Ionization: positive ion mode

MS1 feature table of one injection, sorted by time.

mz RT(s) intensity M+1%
140.957 799 1.3e1 -
178.996 799 9.1e0 -
141.989 799 3.1e1 -
313.913 799 1.7e1 -
337.274 800 4.7e1 -
101.068 800 1.7e1 -
149.024 800 1.2e1 -
142.993 800 2.0e1 -
100.012 800 1.9e1 -
457.229 800 1.5e1 -
178.991 801 1.1e1 -
263.242 801 1.0e1 -
143.963 802 5.0e1 -
138.984 802 1.2e1 -
101.009 804 1.1e1 -
338.272 804 1.0e1 -
140.995 804 3.8e1 -
537.174 804 1.3e1 -
165.995 805 1.9e1 -
466.272 805 1.5e1 -
115.966 805 3.6e1 -
144.995 806 1.1e1 -
639.141 806 9.5e0 -
149.024 806 9.3e0 -
506.252 806 1.5e1 -
113.963 807 2.4e1 -
100.014 807 1.7e1 -
137.970 807 1.5e1 -
156.993 807 1.2e1 -
165.991 808 2.4e1 -
313.913 808 1.1e1 -
448.259 808 1.0e1 -
141.959 808 3.2e1 -
483.273 809 2.2e1 -
243.887 809 3.4e1 -
142.991 809 2.1e1 -
270.095 809 1.9e1 -
539.197 810 3.2e1 -
140.998 810 3.3e1 -
639.128 810 1.7e1 -
541.196 810 1.5e1 -
141.984 811 3.5e1 -
114.014 811 1.1e1 -
540.191 811 1.0e1 -
338.276 811 1.4e1 -
304.979 811 1.3e1 -
284.908 812 1.9e1 -
165.985 812 1.7e1 -
143.961 812 4.8e1 -
153.954 812 1.1e1 -
258.903 812 1.0e1 -
302.977 813 2.1e1 -
506.261 813 2.0e1 -
483.279 813 1.9e1 -
270.101 813 1.9e1 -
245.887 813 1.4e1 -
100.962 813 1.2e1 -
112.516 814 2.8e1 -
111.522 814 4.7e1 -
290.610 814 1.5e1 -
337.275 815 2.8e1 -
186.983 815 2.8e1 -
100.011 815 1.5e1 -
302.980 815 2.5e1 -
284.913 815 1.7e1 -
241.891 816 1.9e1 -
141.957 816 2.1e1 -
509.286 816 1.4e1 -
144.979 816 1.2e1 -
243.883 817 3.5e1 -
447.252 817 5.1e1 -
182.971 817 3.9e1 -
165.989 817 2.1e1 -
113.016 818 3.1e1 -
271.094 818 1.2e1 -
337.271 818 2.9e1 -
491.274 818 2.6e1 -
113.967 818 1.7e1 -
158.963 819 2.2e1 -
145.957 819 2.5e1 -
340.358 819 1.4e1 -
509.293 820 1.4e1 -
270.096 821 3.4e1 -
141.963 821 3.3e1 -
506.250 821 2.6e1 -
491.281 821 2.4e1 -
537.197 822 1.9e1 -
141.989 822 2.7e1 -
540.189 822 1.9e1 -
101.506 822 1.1e1 -
101.071 823 1.7e1 -
304.981 823 1.4e1 -
178.994 823 1.0e1 -
290.604 824 1.8e1 -
243.892 824 3.7e1 -
302.978 824 3.2e1 -
541.194 824 3.0e1 -
448.262 824 2.0e1 -
965.530 825 1.1e1 -
182.965 826 2.8e1 -
290.611 826 2.2e1 -
578.186 826 1.6e1 -
536.182 826 1.2e1 -
271.100 828 1.4e1 -
156.992 828 1.3e1 -
144.986 828 1.1e1 -
506.261 828 2.5e1 -
537.195 828 1.3e1 -
117.961 830 1.3e1 -
245.885 830 2.0e1 -
125.966 830 1.1e1 -
113.014 831 4.0e1 -
100.959 831 9.1e0 -
112.518 831 3.2e1 -
114.016 831 1.2e1 -
138.982 832 1.5e1 -
313.905 832 1.2e1 -
715.200 832 9.1e0 -
145.958 833 2.6e1 -
156.992 833 1.5e1 -
144.988 834 1.2e1 -
140.994 834 4.3e1 -
438.379 834 1.2e1 -
110.524 834 1.0e1 -
245.880 835 2.1e1 -
241.888 836 2.5e1 -
443.335 836 1.5e1 -
149.026 836 9.1e0 -
100.012 836 2.0e1 -
101.071 837 2.3e1 -
117.961 837 1.8e1 -
399.308 838 1.3e1 -
160.983 838 1.0e1 -
100.958 838 1.0e1 -
245.884 839 2.3e1 -
113.964 840 1.8e1 -
223.991 840 2.4e1 -
142.993 840 2.2e1 -
144.981 841 1.5e1 -
125.971 841 1.2e1 -
140.997 842 4.0e1 -
158.963 844 2.3e1 -
144.988 844 1.5e1 -
487.359 844 1.3e1 -
115.968 844 2.7e1 -
140.954 845 1.4e1 -
114.015 845 1.3e1 -
538.527 845 9.3e0 -
112.518 845 3.5e1 -
117.963 845 1.6e1 -
101.009 846 1.5e1 -
117.959 847 1.2e1 -
443.339 848 2.2e1 -
352.323 848 1.4e1 -
125.971 848 1.0e1 -
355.283 849 2.0e1 -
158.966 850 1.3e1 -
182.192 850 1.1e1 -
352.331 851 1.2e1 -
114.017 851 1.1e1 -
115.966 851 3.1e1 -
450.404 851 1.0e1 -
223.992 852 2.2e1 -
399.317 852 2.1e1 -
165.993 853 1.9e1 -
313.912 853 1.2e1 -
182.969 853 3.5e1 -
622.649 854 1.0e1 -
734.470 855 1.1e1 -
101.009 855 1.3e1 -
487.355 855 1.1e1 -
113.520 856 1.1e1 -
715.199 856 1.0e1 -
102.129 856 1.0e1 -
454.434 856 9.1e0 -
144.989 856 1.1e1 -
532.410 856 1.0e1 -
142.990 857 2.4e1 -
337.273 857 1.0e1 -
141.984 858 5.0e1 -
443.335 858 1.5e1 -
541.188 858 2.3e1 -
450.407 858 9.1e0 -
633.417 859 2.3e1 -
578.196 859 1.3e1 -
156.998 859 1.0e1 -
540.190 859 1.2e1 -
620.600 859 1.1e1 -
564.541 859 1.1e1 -
286.909 860 1.3e1 -
487.369 861 1.6e1 -
520.493 861 9.1e0 -
634.640 861 1.5e1 -
526.521 861 9.4e0 -
538.546 862 1.3e1 -
125.968 862 1.2e1 -
247.881 862 1.0e1 -
270.098 862 3.3e1 -
141.961 862 3.3e1 -
466.439 862 1.0e1 -
